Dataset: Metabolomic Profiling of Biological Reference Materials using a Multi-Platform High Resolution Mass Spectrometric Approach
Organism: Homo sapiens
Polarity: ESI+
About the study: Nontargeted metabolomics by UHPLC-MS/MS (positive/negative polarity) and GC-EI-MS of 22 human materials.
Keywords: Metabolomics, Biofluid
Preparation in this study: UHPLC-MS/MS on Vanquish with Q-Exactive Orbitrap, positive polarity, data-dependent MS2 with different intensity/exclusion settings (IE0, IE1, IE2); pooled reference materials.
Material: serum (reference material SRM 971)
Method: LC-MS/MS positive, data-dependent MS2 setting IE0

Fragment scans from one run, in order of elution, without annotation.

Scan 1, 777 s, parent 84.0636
56.0497 1.000, 57.2811 0.169, 57.3368 0.222, 60.5199 0.170, 65.6784 0.161, 80.6021 0.184

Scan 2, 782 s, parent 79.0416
50.0155 0.017, 51.0232 0.017, 52.0186 0.016, 52.0311 0.088, 53.0025 0.486, 53.9977 0.018, 54.0103 0.022, 55.0181 0.161, 56.9650 0.023, 64.0184 0.013, 67.5098 0.012, 71.0127 0.019, 79.0416 1.000

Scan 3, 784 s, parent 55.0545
51.0233 0.017, 53.0004 0.020, 53.0026 0.147, 53.0389 0.340, 55.0545 1.000

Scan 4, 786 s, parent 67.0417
53.0025 0.513, 59.6364 0.400, 63.3429 0.345, 65.0387 1.000

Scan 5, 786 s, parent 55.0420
51.0232 0.020, 53.0025 0.312, 53.0138 0.043, 53.0389 0.583, 55.0419 1.000

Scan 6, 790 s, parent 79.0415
50.0154 0.019, 51.0233 0.021, 52.0185 0.021, 52.0310 0.106, 53.0025 0.477, 53.9977 0.015, 54.0103 0.020, 55.0181 0.152, 71.0127 0.022, 73.0283 0.011, 79.0416 1.000

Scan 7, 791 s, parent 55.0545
53.0025 0.156, 53.0389 0.354, 55.0545 1.000

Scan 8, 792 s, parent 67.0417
53.0024 0.317, 57.0323 0.342, 57.7540 0.292, 65.0387 1.000

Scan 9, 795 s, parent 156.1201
72.9370 0.080, 73.9375 0.038, 77.0416 0.101, 87.0622 0.033, 90.9474 0.060, 93.0368 0.063, 105.0729 1.000, 113.9635 0.103, 114.9651 0.108, 121.0677 0.045, 123.0834 0.026, 131.9743 0.073, 132.9761 0.082, 133.1041 0.366

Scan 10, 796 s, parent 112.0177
59.9305 0.065, 70.9418 0.436, 88.0041 0.070, 88.9523 0.267, 89.0018 0.892, 95.0127 0.033, 97.0094 0.066, 98.0072 1.000, 106.9630 0.076, 107.0126 0.129, 110.0261 0.034

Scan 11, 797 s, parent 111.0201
55.0545 0.034, 57.9348 0.022, 69.0700 0.024, 78.9985 0.031, 87.0039 0.134, 88.0041 0.843, 92.0817 0.022, 97.0094 1.000, 106.0148 0.104, 109.0278 0.036

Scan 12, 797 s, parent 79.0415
50.0154 0.017, 51.0232 0.021, 52.0185 0.022, 52.0311 0.095, 53.0025 0.519, 53.0389 0.019, 53.9977 0.022, 54.0103 0.024, 55.0181 0.148, 64.0182 0.011, 71.0128 0.017, 79.0416 1.000

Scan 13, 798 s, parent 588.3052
86.0962 0.046, 104.1068 0.503, 184.0731 1.000, 534.3176 0.020, 570.2943 0.048, 588.3049 0.251

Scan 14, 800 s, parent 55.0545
53.0025 0.174, 53.0389 0.397, 55.0545 1.000

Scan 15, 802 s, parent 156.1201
72.9370 0.078, 73.9375 0.033, 77.0416 0.103, 87.0622 0.027, 90.9476 0.046, 93.0365 0.040, 105.0729 1.000, 113.9635 0.086, 114.9654 0.087, 121.0680 0.026, 123.0834 0.038, 131.9742 0.059, 132.9759 0.079, 133.1042 0.369

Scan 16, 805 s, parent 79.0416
50.0155 0.016, 51.0233 0.013, 52.0184 0.022, 52.0311 0.102, 53.0025 0.523, 53.9977 0.019, 54.0103 0.020, 55.0181 0.184, 64.0183 0.013, 71.0126 0.022, 79.0416 1.000

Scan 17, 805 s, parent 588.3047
86.0962 0.038, 104.1068 0.377, 184.0731 1.000, 570.2946 0.036, 588.3054 0.251

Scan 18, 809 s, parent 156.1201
72.9370 0.044, 77.0416 0.104, 87.0622 0.022, 90.9476 0.035, 93.0367 0.059, 105.0729 1.000, 113.9635 0.051, 114.9653 0.055, 121.0679 0.035, 123.0835 0.034, 128.0887 0.024, 131.9739 0.037, 132.9767 0.043, 133.1041 0.382

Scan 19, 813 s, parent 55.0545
51.0233 0.025, 53.0025 0.181, 53.0389 0.349, 55.0545 1.000

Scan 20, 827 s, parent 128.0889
59.0313 0.050, 61.0106 0.033, 62.9899 0.117, 75.0261 0.056, 77.0416 0.994, 79.0209 0.047, 81.0002 0.144, 82.0651 0.035, 93.0366 0.359, 96.9949 0.059, 105.0729 1.000, 121.0679 0.035, 123.0835 0.037, 128.0888 0.092

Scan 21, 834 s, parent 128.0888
59.0313 0.065, 62.9898 0.116, 75.0261 0.060, 77.0417 0.947, 79.0210 0.049, 81.0002 0.162, 93.0366 0.349, 95.0523 0.026, 96.9952 0.056, 100.0577 0.024, 105.0729 1.000, 121.0678 0.025, 123.0836 0.035, 128.0889 0.082

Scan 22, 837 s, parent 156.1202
77.0416 0.101, 87.0623 0.028, 93.0366 0.054, 105.0729 1.000, 115.0936 0.023, 121.0676 0.033, 123.0834 0.036, 133.1041 0.370

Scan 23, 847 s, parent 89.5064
61.9981 0.057, 72.0806 0.100, 72.9371 0.346, 87.0039 1.000

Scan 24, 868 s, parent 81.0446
54.0341 1.000, 79.0543 0.076, 81.0447 0.591

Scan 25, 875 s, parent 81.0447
54.0342 1.000, 79.0542 0.089, 81.0447 0.507

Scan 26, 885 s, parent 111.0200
57.9349 0.027, 68.0496 0.024, 70.0651 0.122, 78.9988 0.026, 83.0604 0.028, 84.0807 0.032, 88.0041 0.548, 96.0093 0.028, 97.0094 1.000, 106.0148 0.177, 109.0278 0.072

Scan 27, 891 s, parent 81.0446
53.0390 0.020, 54.0341 1.000, 79.0542 0.096, 81.0447 0.532

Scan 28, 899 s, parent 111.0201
70.0652 0.040, 78.9990 0.029, 83.0603 0.022, 88.0041 0.746, 97.0094 1.000, 106.0145 0.138, 109.0280 0.037

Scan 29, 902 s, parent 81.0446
53.0389 0.023, 54.0341 1.000, 79.0543 0.064, 81.0448 0.438

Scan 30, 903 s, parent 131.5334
62.9292 0.022, 78.9984 0.030, 86.0964 0.062, 88.0042 0.577, 91.9582 0.022, 97.0095 1.000, 100.0137 0.021, 106.0147 0.142, 109.0274 0.033, 111.0205 0.026, 115.9639 0.174, 116.9717 0.039, 118.0330 0.029, 121.9659 0.027

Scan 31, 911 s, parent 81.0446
54.0341 1.000, 79.0541 0.093, 81.0448 0.436

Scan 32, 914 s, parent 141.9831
59.9304 0.147, 100.9565 0.041, 118.9672 1.000, 141.9833 0.036

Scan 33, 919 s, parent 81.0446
53.0390 0.021, 54.0341 1.000, 65.9840 0.026, 79.0542 0.059, 81.0448 0.529

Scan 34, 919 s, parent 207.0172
115.9639 1.000, 116.9717 0.026, 133.9745 0.420, 138.9798 0.030, 142.9749 0.033, 156.9904 0.049, 158.0113 0.027, 165.9910 0.114, 184.0013 0.346

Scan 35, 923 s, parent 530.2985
60.0811 0.025, 86.0963 0.049, 104.1068 0.647, 125.0001 0.028, 184.0731 1.000, 311.2545 0.023, 389.3038 0.047, 476.3140 0.024, 494.3196 0.078, 512.2880 0.041, 530.3005 0.292

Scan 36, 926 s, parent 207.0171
115.9639 1.000, 116.9717 0.037, 133.9745 0.441, 138.9800 0.020, 142.9745 0.034, 156.9905 0.050, 158.0109 0.031, 165.9906 0.116, 184.0012 0.404

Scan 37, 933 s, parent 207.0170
115.9639 1.000, 116.9718 0.029, 133.9745 0.422, 138.9799 0.022, 156.9903 0.063, 158.0106 0.033, 165.9909 0.137, 184.0012 0.329

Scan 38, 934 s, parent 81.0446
54.0341 1.000, 79.0540 0.067, 81.0448 0.430

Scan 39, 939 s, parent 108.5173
82.0651 0.631, 86.0065 1.000

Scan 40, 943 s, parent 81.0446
54.0341 1.000, 65.0453 0.021, 79.0541 0.069, 81.0448 0.476

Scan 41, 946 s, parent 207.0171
115.9639 1.000, 116.9714 0.025, 133.9745 0.468, 138.9798 0.020, 142.9750 0.050, 156.9902 0.066, 165.9911 0.113, 184.0014 0.378

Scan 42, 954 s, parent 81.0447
53.0388 0.028, 53.9051 0.029, 54.0342 1.000, 79.0540 0.080, 81.0448 0.489

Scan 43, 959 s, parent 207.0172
115.9639 1.000, 116.9719 0.020, 133.9745 0.395, 138.9801 0.022, 142.9750 0.027, 156.9903 0.037, 158.0108 0.039, 165.9906 0.136, 184.0012 0.373

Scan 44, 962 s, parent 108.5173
63.0860 0.296, 68.0495 0.832, 82.0651 0.712, 86.0062 1.000

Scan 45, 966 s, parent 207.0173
115.9640 1.000, 116.9719 0.030, 133.9746 0.437, 142.9752 0.021, 156.9906 0.039, 165.9910 0.124, 184.0014 0.327

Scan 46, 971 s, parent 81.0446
54.0341 1.000, 79.0541 0.042, 81.0448 0.463

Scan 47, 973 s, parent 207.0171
115.9640 1.000, 116.9719 0.037, 133.9746 0.421, 142.9748 0.045, 156.9907 0.065, 158.0110 0.023, 165.9905 0.110, 184.0013 0.311

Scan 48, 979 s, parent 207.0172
115.9639 1.000, 116.9718 0.025, 133.9746 0.444, 142.9750 0.038, 156.9910 0.058, 158.0109 0.032, 165.9907 0.143, 184.0014 0.322

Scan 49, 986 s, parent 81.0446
54.0341 1.000, 79.0542 0.032, 81.0448 0.396

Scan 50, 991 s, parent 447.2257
171.0051 0.023, 184.0734 0.138, 189.0139 0.022, 299.1250 0.057, 301.1409 0.055, 411.1936 0.030, 411.2499 1.000, 447.2261 0.223

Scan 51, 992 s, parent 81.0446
50.8268 0.251, 52.4809 0.250, 53.5780 0.228, 54.0341 1.000, 63.3431 0.269, 63.8766 0.238, 70.3253 0.259

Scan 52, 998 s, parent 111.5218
57.9350 0.028, 70.0651 0.045, 78.9988 0.034, 84.0807 0.020, 88.0041 0.762, 89.0018 0.550, 97.0095 1.000, 98.0071 0.760, 98.9610 0.022, 106.0147 0.141, 107.0123 0.116, 109.0279 0.054

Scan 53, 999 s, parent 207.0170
115.9639 1.000, 133.9745 0.443, 138.9793 0.023, 142.9747 0.030, 156.9904 0.053, 158.0113 0.026, 165.9908 0.105, 184.0015 0.342

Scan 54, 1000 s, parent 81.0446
54.0341 1.000, 79.0541 0.060, 81.0448 0.448

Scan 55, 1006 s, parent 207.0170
115.9639 1.000, 116.9719 0.030, 133.9746 0.454, 138.9800 0.020, 142.9750 0.031, 156.9908 0.068, 158.0107 0.038, 165.9906 0.145, 184.0014 0.323

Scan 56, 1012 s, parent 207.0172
115.9639 1.000, 116.9716 0.024, 133.9745 0.442, 142.9747 0.027, 156.9905 0.060, 158.0106 0.044, 165.9905 0.127, 184.0013 0.398

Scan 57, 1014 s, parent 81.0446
54.0342 1.000, 79.0542 0.059, 81.0448 0.445

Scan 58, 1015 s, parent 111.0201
57.9350 0.033, 78.9986 0.030, 88.0042 0.822, 97.0095 1.000, 106.0147 0.147, 109.0277 0.058

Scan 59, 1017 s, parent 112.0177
70.0651 0.027, 71.0605 0.051, 79.9962 0.036, 88.0042 0.050, 89.0018 0.653, 95.0603 0.033, 97.0095 0.080, 98.0072 1.000, 107.0124 0.106

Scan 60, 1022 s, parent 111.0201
57.9350 0.024, 70.0652 0.024, 78.9988 0.027, 88.0042 0.743, 97.0095 1.000, 106.0148 0.105, 109.0278 0.041
